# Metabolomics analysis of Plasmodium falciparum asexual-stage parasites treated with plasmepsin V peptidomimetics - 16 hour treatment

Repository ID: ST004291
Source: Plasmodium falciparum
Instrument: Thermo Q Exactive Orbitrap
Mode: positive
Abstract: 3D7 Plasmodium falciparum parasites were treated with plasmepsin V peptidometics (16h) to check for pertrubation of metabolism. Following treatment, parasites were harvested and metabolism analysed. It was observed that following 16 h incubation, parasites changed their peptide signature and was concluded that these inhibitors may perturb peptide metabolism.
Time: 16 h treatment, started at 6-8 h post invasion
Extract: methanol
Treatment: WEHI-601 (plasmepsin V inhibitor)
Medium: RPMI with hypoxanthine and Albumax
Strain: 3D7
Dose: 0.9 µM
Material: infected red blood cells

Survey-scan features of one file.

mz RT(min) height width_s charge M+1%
222.988 14.80 1.3e6 14 - -
147.067 14.80 1.2e6 14 - -
149.080 14.82 1.3e6 18 - -
101.071 14.84 8.0e5 17 - -
147.030 14.84 5.6e5 10 - -
260.943 14.84 4.9e5 13 - -
186.036 14.85 5.6e5 18 - -
147.076 14.87 2.1e8 18 1 6
130.050 14.87 5.7e7 18 1 6
491.299 14.87 1.0e6 89 1 25
453.844 14.87 4.2e5 22 - -
717.465 14.88 5.9e5 33 - -
147.059 14.90 1.2e6 13 - -
147.099 14.91 1.0e6 8 - -
147.092 14.91 8.7e5 4 - -
134.045 14.96 5.0e5 14 - -
87.044 15.04 5.7e5 13 - -
104.070 15.07 6.0e6 14 1 5
133.061 15.18 3.9e6 13 1 5
171.016 15.18 2.8e6 13 1 5
245.113 15.18 1.4e6 15 1 12
244.165 15.18 6.4e5 24 1 14
208.972 15.20 4.3e5 12 - -
359.738 15.34 4.6e5 81 - -
176.875 15.36 6.3e6 74 - -
338.831 15.36 5.8e5 66 - -
178.873 15.40 1.4e6 72 - -
638.699 15.40 4.8e5 66 - -
438.788 15.42 4.2e5 58 - -
94.929 15.44 1.6e6 81 - -
376.787 15.45 7.2e5 59 1 7
231.097 15.50 5.7e6 15 1 9
276.831 15.50 8.8e5 65 - -
232.841 15.50 7.3e5 66 - -
314.787 15.51 7.6e5 63 1 3
359.237 15.61 1.0e6 91 - -
176.103 15.63 4.9e6 10 1 6
159.076 15.63 1.2e6 12 1 8
214.059 15.63 6.8e5 13 1 7
106.050 15.64 9.2e5 14 1 4
485.198 15.75 1.5e6 16 1 22
250.807 15.98 5.5e5 24 - -
212.852 16.01 1.2e6 20 - -
122.081 16.01 4.5e5 23 - -
310.828 16.04 6.1e5 11 - -
174.896 16.06 2.0e6 15 - -
399.144 16.15 8.3e5 23 1 17
279.686 16.91 7.3e5 25 2 39
219.026 17.03 4.9e6 16 1 6
198.097 17.03 1.8e6 10 1 7
177.050 17.28 1.9e6 13 1 6
134.045 17.28 5.8e5 13 1 5
215.006 17.31 1.2e6 15 1 6
242.642 17.39 2.0e6 18 2 24
307.083 17.46 2.1e6 12 2 28
651.113 17.46 1.6e6 12 1 25
613.158 17.48 3.5e6 13 1 27
356.075 18.60 1.5e6 14 1 12
308.091 18.63 9.1e5 28 1 13
206.152 18.88 4.7e5 25 - -
131.118 19.70 2.2e6 28 - -
104.107 20.57 5.3e6 23 1 6
369.249 20.57 7.2e5 17 1 20
185.128 20.57 4.4e5 13 2 18
357.249 20.64 3.6e6 15 1 20
179.128 20.64 1.7e6 15 2 18
189.160 21.33 6.3e6 12 1 10
246.181 21.54 1.9e6 12 1 12
252.163 21.57 7.1e5 10 2 26
133.097 22.02 4.7e6 16 1 6
116.070 22.02 1.5e6 15 1 6
115.086 22.04 5.6e5 15 1 7
147.113 22.62 2.3e6 13 1 7
175.119 24.01 1.1e7 26 1 6
279.158 27.69 1.9e6 28 - -
149.023 27.69 8.8e5 27 1 13
234.077 27.69 6.0e5 19 - -
349.264 27.69 4.3e5 28 - -
276.195 27.70 8.8e5 28 1 24
199.169 27.70 7.0e5 23 - -
114.091 27.70 5.9e5 12 - -
304.248 27.72 4.2e5 14 - -
327.008 27.73 8.0e5 26 - -
329.005 27.73 7.6e5 28 - -
158.154 27.73 6.0e5 27 - -
217.180 27.73 4.9e5 24 - -
393.311 27.78 7.2e5 25 1 39
114.091 27.78 6.3e5 23 - -
462.348 27.78 5.9e5 16 - -
194.118 27.78 4.3e5 23 1 24
217.107 27.79 4.4e6 34 - -
192.138 27.79 2.1e6 31 1 16
497.337 27.81 6.7e5 19 - -
230.247 27.81 6.1e5 27 - -
331.755 27.86 6.8e5 19 - -
227.175 27.90 5.7e7 41 1 13
475.325 27.90 2.0e7 35 - -
234.133 27.90 2.9e6 38 1 13
453.409 27.90 9.3e5 21 - -
209.164 27.90 8.2e5 21 - -
231.185 27.90 7.4e5 13 - -
272.233 27.90 7.3e5 20 - -
268.104 27.90 6.6e5 43 - -
239.089 27.90 5.9e5 22 - -
218.110 27.92 5.2e5 28 - -
464.836 27.93 7.0e5 26 2 42
249.157 27.95 1.4e6 33 1 9
498.401 27.95 8.8e5 33 - -
352.753 27.95 5.8e5 10 - -
453.429 27.96 5.0e5 15 - -
249.205 27.98 6.6e5 29 - -
453.449 27.98 6.6e5 20 - -
698.543 28.01 9.0e5 28 - -
113.334 28.01 4.4e5 39 - -
475.827 28.02 4.4e5 14 - -
340.189 28.04 4.8e5 6 - -
373.232 28.04 4.7e5 6 - -
470.369 28.05 3.3e7 36 - -
351.250 28.05 2.7e7 31 1 9
341.262 28.05 1.6e7 38 - -
476.328 28.05 5.9e6 32 1 17
362.241 28.05 2.9e6 28 - -
453.276 28.05 9.3e5 21 - -
343.305 28.05 5.7e5 16 - -
362.788 28.05 5.3e5 11 - -
227.676 28.07 9.9e5 15 - -
340.224 28.07 8.0e5 26 - -
340.259 28.13 1.6e8 38 2 44
453.343 28.13 1.5e8 38 1 28
679.510 28.13 5.4e7 32 1 42
351.751 28.13 1.1e7 32 - -
471.373 28.13 9.4e6 35 1 17
341.763 28.13 3.5e6 32 - -
453.844 28.13 3.4e6 34 - -
724.569 28.13 4.7e5 6 - -
701.492 28.15 1.5e7 26 1 40
696.536 28.15 7.8e6 32 1 45
85.064 28.15 4.4e5 27 - -
340.216 28.16 1.2e6 37 - -
340.191 28.16 6.0e5 15 - -
100.112 28.16 5.4e5 27 - -
340.315 28.16 5.3e5 28 - -
453.429 28.16 4.9e5 6 - -
453.238 28.16 4.8e5 10 - -
681.516 28.18 5.5e6 32 1 19
464.333 28.18 1.5e6 28 - -
362.742 28.18 1.1e6 28 - -
340.328 28.18 7.2e5 25 2 47
340.180 28.18 6.6e5 9 - -
453.409 28.21 9.4e5 16 - -
276.728 28.22 2.0e6 47 - -
340.302 28.22 1.0e6 34 - -
465.337 28.24 4.3e5 6 - -
679.630 28.24 4.2e5 9 - -
277.229 28.27 7.6e5 44 - -
342.265 28.30 4.3e5 25 - -
331.253 28.33 1.5e6 41 1 5
231.124 28.42 4.9e5 19 1 19
215.129 28.50 7.2e5 22 1 12
151.032 29.53 1.9e6 23 1 7
